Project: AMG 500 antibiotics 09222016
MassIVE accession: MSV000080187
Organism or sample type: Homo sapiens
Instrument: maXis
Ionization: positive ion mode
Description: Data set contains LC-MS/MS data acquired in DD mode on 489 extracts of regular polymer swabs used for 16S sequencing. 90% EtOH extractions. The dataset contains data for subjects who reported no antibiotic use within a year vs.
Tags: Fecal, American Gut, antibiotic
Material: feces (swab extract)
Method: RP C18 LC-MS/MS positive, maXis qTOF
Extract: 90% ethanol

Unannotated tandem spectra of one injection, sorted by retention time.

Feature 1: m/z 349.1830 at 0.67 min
349.183 <999>
347.160 <23>
267.761 <20>
129.099 <16>
326.156 <16>
347.216 <15>
204.077 <15>
252.031 <15>
156.079 <14>
251.087 <14>
268.074 <14>
89.060 <14>
85.063 <13>
133.083 <13>
142.085 <13>
288.126 <13>
222.060 <13>
137.047 <12>
228.921 <11>
261.143 <11>
318.105 <11>
163.154 <11>
239.148 <11>
86.097 <11>
174.092 <11>
248.146 <11>
347.097 <11>
185.019 <10>
199.165 <10>
347.258 <10>
218.083 <10>
284.055 <10>
112.041 <9>
201.134 <9>
116.058 <9>
132.904 <9>

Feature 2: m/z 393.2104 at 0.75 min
393.210 <999>
329.179 <38>
140.066 <25>
182.026 <24>
261.057 <23>
140.999 <22>
370.178 <22>
202.080 <20>
277.838 <20>
185.161 <20>
297.238 <20>
365.195 <19>
227.103 <19>
253.042 <19>
183.071 <18>
348.189 <18>
314.020 <17>
86.097 <17>
149.022 <17>
292.114 <17>
347.180 <17>
146.091 <16>
239.994 <16>
292.087 <16>
365.927 <16>
227.197 <16>
139.955 <15>
133.082 <15>
177.109 <15>
189.046 <15>
341.949 <15>
117.054 <14>
245.996 <14>
134.991 <14>
167.037 <14>
251.141 <14>

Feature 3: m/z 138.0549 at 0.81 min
138.053 <999>
96.047 <220>
119.035 <164>
108.958 <116>
95.086 <96>
119.007 <73>
94.041 <58>

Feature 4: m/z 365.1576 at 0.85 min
363.166 <999>
365.160 <894>
305.155 <93>
87.046 <56>
133.082 <47>
282.126 <34>
306.877 <33>
258.067 <30>

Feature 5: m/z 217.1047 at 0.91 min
217.107 <999>
84.962 <224>
113.036 <181>
136.085 <148>
78.968 <134>
141.066 <130>
210.024 <130>
144.083 <127>
193.020 <127>
94.897 <116>
104.906 <112>
207.053 <87>
176.103 <72>
85.025 <69>
103.976 <58>
190.029 <51>

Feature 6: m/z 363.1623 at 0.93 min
363.163 <999>
305.155 <230>
149.062 <40>
181.017 <40>
133.091 <34>
211.924 <32>
361.281 <31>
333.145 <29>
293.860 <29>
347.777 <29>
153.028 <28>
263.095 <28>
89.060 <27>
140.013 <26>
166.798 <26>
233.841 <26>
308.103 <26>
315.065 <25>
130.088 <24>
201.002 <24>
251.059 <24>
204.180 <23>
304.867 <23>
247.043 <22>
306.159 <21>
202.815 <20>
333.106 <19>
355.216 <18>
271.906 <17>
167.068 <16>
168.008 <16>
309.985 <16>
361.181 <15>
299.134 <14>
361.447 <12>
307.956 <11>

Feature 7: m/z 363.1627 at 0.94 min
363.162 <999>
305.152 <107>
321.868 <38>
160.035 <31>
284.278 <30>
137.051 <29>
273.922 <29>
177.022 <27>
89.059 <26>
163.910 <26>
218.067 <26>
217.012 <25>
158.003 <24>
122.097 <24>
283.173 <24>
240.969 <23>
307.164 <22>
147.985 <22>
148.991 <22>
183.996 <21>
288.072 <20>
308.114 <20>
144.011 <19>
337.175 <19>
189.005 <18>
145.018 <17>
238.948 <15>
361.143 <15>
254.077 <14>
236.059 <13>
239.176 <13>
239.245 <13>
189.031 <13>
361.197 <13>
300.964 <8>

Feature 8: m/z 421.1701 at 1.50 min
421.169 <999>
305.163 <123>
363.161 <115>
357.219 <97>
280.010 <83>
376.103 <70>
188.042 <69>
98.916 <67>
230.953 <67>
273.054 <65>
111.043 <63>
97.102 <61>
197.068 <61>
253.038 <56>
373.243 <52>
179.887 <50>
222.980 <50>
244.924 <50>
156.993 <49>
167.921 <49>
239.087 <49>
249.041 <47>
353.066 <47>
362.100 <47>
331.219 <45>
274.011 <43>
201.020 <41>
375.217 <40>
186.009 <38>
393.208 <38>
395.853 <38>
258.099 <36>
228.200 <34>
236.025 <34>
364.794 <32>
381.117 <32>

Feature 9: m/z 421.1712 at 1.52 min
375.218 <999>
363.166 <853>
305.155 <645>
258.991 <593>
371.095 <489>
267.123 <479>
91.057 <468>
387.080 <447>
185.050 <395>
275.776 <395>
309.043 <395>
419.265 <395>
404.767 <385>
202.961 <375>
208.994 <375>
355.199 <375>
365.171 <375>
300.079 <364>
321.131 <364>
259.014 <354>
263.011 <354>
377.162 <354>
321.182 <343>
383.845 <343>
227.195 <323>
284.972 <323>
180.076 <312>
159.107 <302>
277.043 <302>
86.953 <291>
173.026 <291>
377.258 <291>
262.125 <281>
339.220 <281>
373.120 <271>
90.977 <260>

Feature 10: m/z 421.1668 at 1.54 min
421.166 <999>
375.221 <158>
363.168 <142>
149.024 <124>
218.126 <115>
211.087 <110>
163.031 <107>
220.094 <99>
334.916 <99>
227.202 <94>
235.081 <94>
228.024 <91>
228.825 <86>
356.960 <86>
376.228 <83>
338.919 <81>
339.219 <72>
353.171 <70>
219.876 <67>
357.209 <64>
337.167 <59>
364.165 <56>
178.995 <54>
419.173 <51>
194.005 <48>
302.171 <48>
239.098 <40>
122.059 <38>
358.136 <38>
358.209 <35>

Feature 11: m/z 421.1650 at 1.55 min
421.168 <999>
363.164 <262>
176.152 <103>
175.026 <89>
357.213 <89>
333.170 <87>
182.879 <84>
378.858 <84>
399.040 <84>
419.259 <84>
401.219 <82>
354.188 <80>
375.220 <80>
403.869 <77>
340.911 <75>
368.909 <72>
401.812 <72>
419.103 <72>
109.101 <70>
393.223 <70>
326.953 <68>
307.079 <65>
168.993 <63>
358.200 <63>
383.784 <63>
195.025 <56>
247.918 <56>
356.179 <47>
376.228 <47>
377.211 <47>
305.162 <40>
173.141 <37>
223.119 <37>
233.056 <26>

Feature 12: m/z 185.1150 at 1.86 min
185.115 <999>
179.954 <159>
161.971 <135>
131.978 <120>
113.963 <87>
97.971 <82>
90.949 <70>
140.074 <63>
142.963 <63>
155.991 <58>
143.964 <55>
163.940 <52>
117.983 <51>
132.978 <51>
174.970 <49>
181.950 <48>
115.962 <43>
146.962 <42>
133.976 <39>
128.937 <34>
136.951 <24>
145.156 <24>

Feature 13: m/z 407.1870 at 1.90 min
407.187 <999>
339.226 <244>
405.208 <119>
141.167 <92>
337.219 <83>
267.814 <77>
376.448 <77>
389.204 <77>
178.117 <75>
335.855 <73>
276.338 <69>
341.856 <69>
238.068 <65>
291.895 <60>
193.041 <58>
320.822 <58>
349.859 <56>
350.198 <54>
363.818 <54>
391.193 <54>
241.143 <52>
384.836 <52>
171.134 <48>
254.156 <48>
172.089 <44>
337.892 <44>
359.254 <44>
363.154 <42>
242.081 <40>
359.233 <40>
307.061 <35>

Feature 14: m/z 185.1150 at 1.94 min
185.115 <999>
116.968 <116>
117.979 <111>
131.971 <103>
161.973 <97>
179.977 <88>
163.960 <77>
97.967 <71>
84.959 <63>
142.987 <62>
160.978 <60>
117.956 <56>
163.948 <56>
115.985 <54>
124.073 <51>
114.952 <46>
161.011 <45>
174.970 <37>
160.961 <34>

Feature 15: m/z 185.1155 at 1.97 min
185.116 <999>
161.974 <135>
117.979 <123>
113.966 <94>
160.965 <92>
115.978 <81>
179.959 <62>
112.956 <61>
123.946 <61>
181.952 <55>
101.949 <45>
125.978 <45>
131.973 <45>
141.988 <42>
181.009 <32>
141.953 <30>
98.968 <22>

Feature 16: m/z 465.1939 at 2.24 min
465.192 <999>
407.188 <227>
349.185 <64>
202.088 <23>
274.058 <23>
463.248 <22>
350.187 <21>
408.196 <21>
164.041 <20>
244.105 <19>
305.149 <15>
181.162 <15>
128.063 <15>
191.966 <15>
261.116 <14>
399.078 <14>
409.008 <14>
222.014 <14>
77.062 <14>
149.022 <14>
250.045 <14>
259.008 <14>
395.444 <13>
463.170 <13>
136.047 <13>
390.983 <13>
93.070 <12>
179.009 <12>
133.019 <11>
197.013 <11>
281.166 <11>
369.148 <11>
241.057 <11>
245.046 <11>
420.221 <11>
159.971 <11>

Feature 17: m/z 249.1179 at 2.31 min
249.120 <999>
227.107 <122>
163.023 <118>
233.068 <109>
100.988 <108>
205.093 <99>
161.065 <96>
207.052 <86>
86.875 <81>
147.056 <68>
225.067 <63>
213.145 <62>
145.015 <56>
190.050 <56>
131.048 <55>
119.004 <53>
96.071 <49>
146.851 <49>
160.078 <47>
183.042 <47>
181.038 <46>
186.100 <46>
100.075 <45>
226.957 <36>
142.051 <35>
195.033 <33>
174.073 <19>

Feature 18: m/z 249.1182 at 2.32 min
249.117 <999>
163.027 <197>
184.075 <83>
181.039 <82>
79.054 <69>
118.068 <65>
183.077 <56>
161.086 <54>
227.106 <54>
218.098 <49>
188.069 <46>
235.074 <46>
100.990 <45>
170.064 <45>
196.002 <45>
186.094 <44>
207.054 <44>
155.070 <42>
164.034 <42>
181.989 <42>
175.023 <41>
187.024 <41>
225.060 <41>
125.018 <39>
233.053 <39>
160.068 <38>
213.134 <37>
247.024 <37>
119.002 <35>
134.078 <35>
171.041 <35>
189.035 <35>
205.043 <30>
119.848 <27>

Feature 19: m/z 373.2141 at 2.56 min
89.061 <999>
133.084 <615>
144.079 <320>
177.111 <316>
129.055 <138>
101.061 <128>
283.178 <103>
166.091 <91>
188.106 <87>
202.135 <86>
90.061 <85>
371.169 <81>
125.085 <80>
147.063 <80>
175.095 <78>
87.046 <76>
135.090 <72>
151.102 <72>
201.054 <66>
177.170 <60>
371.223 <60>
136.123 <58>
109.069 <55>
228.160 <54>
137.086 <53>
146.092 <50>
171.035 <50>
355.118 <50>
371.281 <50>
80.054 <49>
139.112 <48>
186.096 <48>
211.096 <48>
349.181 <48>
113.035 <47>
191.092 <47>

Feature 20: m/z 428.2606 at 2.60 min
89.059 <999>
133.086 <828>
102.068 <355>
177.112 <323>
80.054 <199>
124.081 <166>
155.100 <154>
146.093 <78>
221.137 <75>
111.073 <58>
90.064 <57>
166.091 <55>
178.119 <54>
239.149 <52>
425.724 <50>
283.177 <49>
87.042 <49>
217.098 <49>
175.093 <43>
131.069 <42>
199.129 <39>
144.077 <38>
133.064 <37>
251.081 <34>
164.105 <32>

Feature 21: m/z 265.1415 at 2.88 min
265.138 <999>
131.044 <191>
174.127 <103>
225.082 <101>
149.062 <95>
241.127 <93>
120.979 <90>
98.972 <80>
141.956 <80>
97.101 <67>
83.042 <65>
155.066 <62>
196.102 <49>

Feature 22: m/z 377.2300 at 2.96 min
377.229 <999>
227.202 <111>
277.215 <96>
187.106 <94>
246.188 <92>
255.235 <82>
92.059 <81>
79.055 <79>
159.075 <75>
169.035 <75>
209.118 <75>
116.074 <73>
170.099 <73>
288.156 <73>
271.130 <69>
123.107 <67>
219.133 <67>
239.137 <66>
191.091 <64>
81.070 <62>
91.054 <62>
110.064 <62>
129.017 <62>
180.101 <62>
289.153 <62>
294.066 <60>
251.106 <58>
261.123 <58>
359.164 <58>
93.068 <56>
111.120 <56>
128.065 <56>
138.088 <56>
199.135 <56>
223.133 <56>
311.117 <56>

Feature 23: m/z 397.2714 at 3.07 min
397.276 <999>
395.157 <132>
395.308 <89>
112.084 <80>
159.114 <75>
201.166 <72>
239.065 <69>
151.095 <68>
131.075 <65>
227.149 <65>
155.090 <63>
93.068 <62>
105.073 <59>
114.041 <59>
275.124 <59>
341.213 <59>
304.148 <58>
74.953 <56>
121.099 <56>
241.190 <56>
379.158 <56>
97.067 <54>
110.058 <54>
134.976 <51>
162.100 <51>
317.136 <51>
126.091 <49>
203.181 <49>
119.062 <48>
129.036 <48>
259.187 <48>
280.190 <48>
135.114 <46>
149.090 <46>
161.062 <46>
355.166 <46>

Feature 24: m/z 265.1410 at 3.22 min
265.141 <999>
214.114 <155>
263.235 <114>
207.056 <109>
175.076 <97>
95.046 <90>
161.028 <65>
125.025 <63>
238.180 <60>
135.076 <56>

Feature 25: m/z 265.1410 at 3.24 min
265.139 <999>
250.145 <167>
212.772 <157>
236.079 <141>
123.079 <95>
239.098 <92>
202.893 <85>
246.223 <49>

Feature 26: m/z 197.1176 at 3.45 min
197.119 <999>
137.100 <120>
147.082 <113>
115.053 <109>
168.079 <87>
119.088 <71>
127.039 <57>
153.133 <54>
154.070 <54>
151.075 <50>

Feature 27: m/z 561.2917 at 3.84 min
201.165 <999>
202.168 <207>
145.103 <170>
159.119 <120>
131.087 <81>
261.185 <79>
95.084 <70>
117.071 <51>
133.086 <44>
119.085 <40>
109.099 <36>
146.107 <35>
133.101 <33>

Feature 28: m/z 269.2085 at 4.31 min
269.210 <999>
81.071 <121>
243.087 <88>
123.078 <62>
136.060 <62>
163.148 <61>
209.187 <54>
213.113 <52>
163.079 <49>

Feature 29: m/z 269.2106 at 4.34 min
269.209 <999>
95.086 <349>
109.099 <163>
212.203 <100>
147.120 <93>
229.211 <80>
173.059 <73>
187.150 <73>
98.973 <70>
254.218 <60>
226.113 <55>
84.086 <48>

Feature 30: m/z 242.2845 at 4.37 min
242.287 <999>
179.143 <166>
123.117 <155>
183.174 <151>
83.084 <140>
95.085 <140>
171.101 <114>
180.111 <102>
128.958 <87>

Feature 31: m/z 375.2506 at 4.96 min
375.248 <999>
355.263 <109>
373.271 <44>
87.041 <37>
135.120 <30>
139.147 <26>
371.803 <24>
311.293 <22>
109.069 <21>
337.249 <21>
213.163 <20>
175.152 <19>
356.256 <19>
209.137 <17>
239.182 <17>
161.131 <17>
145.098 <17>
217.158 <16>
227.179 <16>
261.189 <16>
98.985 <15>
286.193 <15>
133.100 <15>
160.120 <15>
163.144 <15>
179.179 <15>
355.207 <15>
85.067 <14>
186.106 <14>
131.080 <14>
81.067 <13>
188.159 <13>
93.069 <13>
247.114 <13>
313.255 <13>
358.274 <12>

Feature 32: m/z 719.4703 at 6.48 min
719.471 <999>
717.475 <649>
311.296 <287>
659.470 <72>
312.301 <37>
660.473 <34>
556.482 <28>
89.060 <27>
95.089 <24>

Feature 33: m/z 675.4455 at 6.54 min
675.444 <999>
673.449 <514>
311.296 <201>
615.448 <45>
389.179 <19>

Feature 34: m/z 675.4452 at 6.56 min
675.445 <999>
673.451 <337>
311.293 <96>
407.186 <20>
616.445 <18>
95.086 <17>
536.534 <15>
134.086 <15>
371.361 <14>
158.109 <14>
309.245 <13>
121.099 <13>
191.178 <13>
283.276 <12>
131.079 <12>
172.095 <12>
127.052 <12>
375.335 <12>
406.361 <12>
672.338 <12>
179.120 <11>
585.064 <11>
336.299 <11>
281.310 <11>
236.177 <10>
81.070 <10>
135.122 <10>
149.128 <10>
373.340 <10>

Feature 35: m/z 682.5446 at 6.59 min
311.294 <999>
682.544 <233>
312.298 <220>
89.060 <135>
133.087 <57>
109.100 <39>
313.302 <33>

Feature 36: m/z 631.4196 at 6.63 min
631.420 <999>
629.423 <261>
311.302 <17>
294.236 <12>
276.174 <12>
146.093 <11>
89.057 <10>
135.117 <10>
350.203 <10>
512.833 <10>
137.060 <10>
339.338 <10>
83.087 <9>
348.257 <9>
197.148 <9>
588.651 <9>
219.133 <8>
173.129 <8>
253.192 <8>
88.051 <8>
207.140 <8>
305.188 <8>

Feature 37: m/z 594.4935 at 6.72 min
311.295 <999>
594.497 <234>
312.298 <165>
549.431 <51>
133.085 <42>

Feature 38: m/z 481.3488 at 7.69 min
481.348 <999>
98.983 <262>
264.270 <56>
116.997 <41>
464.454 <40>
208.205 <31>
464.383 <26>
236.038 <23>
95.083 <22>
302.299 <22>
311.306 <19>
136.118 <18>
357.330 <18>
177.161 <18>
226.211 <18>
285.244 <18>
408.331 <18>
463.352 <17>
441.353 <17>
454.329 <17>
265.284 <15>
313.304 <15>
157.819 <14>
171.137 <14>
287.162 <14>
100.988 <14>
155.825 <14>
444.236 <14>
260.242 <13>
435.345 <13>
249.131 <13>
465.428 <13>
105.895 <11>
156.156 <10>
462.408 <9>
478.991 <9>

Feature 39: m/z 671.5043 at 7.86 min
671.506 <999>
283.264 <175>
669.489 <72>
284.265 <32>
255.232 <24>
299.258 <18>
300.263 <13>
414.301 <12>
331.172 <10>
117.092 <10>
368.364 <10>
97.042 <9>
125.094 <8>
179.182 <7>
243.173 <7>
435.242 <7>
207.842 <7>
668.503 <7>
172.976 <7>
177.110 <7>
369.362 <7>
116.065 <7>
245.245 <7>
115.053 <7>
323.248 <7>
371.370 <7>
669.578 <7>
135.118 <7>
83.085 <6>
108.083 <6>
165.163 <6>
159.118 <6>
311.292 <6>
653.460 <6>
412.285 <6>
239.156 <5>

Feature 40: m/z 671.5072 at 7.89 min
671.508 <999>
283.265 <145>
669.494 <48>
284.272 <21>
255.232 <19>
369.365 <19>
311.299 <16>
368.365 <15>
414.297 <13>
123.116 <9>
367.354 <7>
201.161 <7>
651.531 <6>
197.132 <6>
87.043 <6>
331.169 <6>
119.085 <6>
357.288 <6>
664.784 <6>
668.863 <5>
117.089 <5>
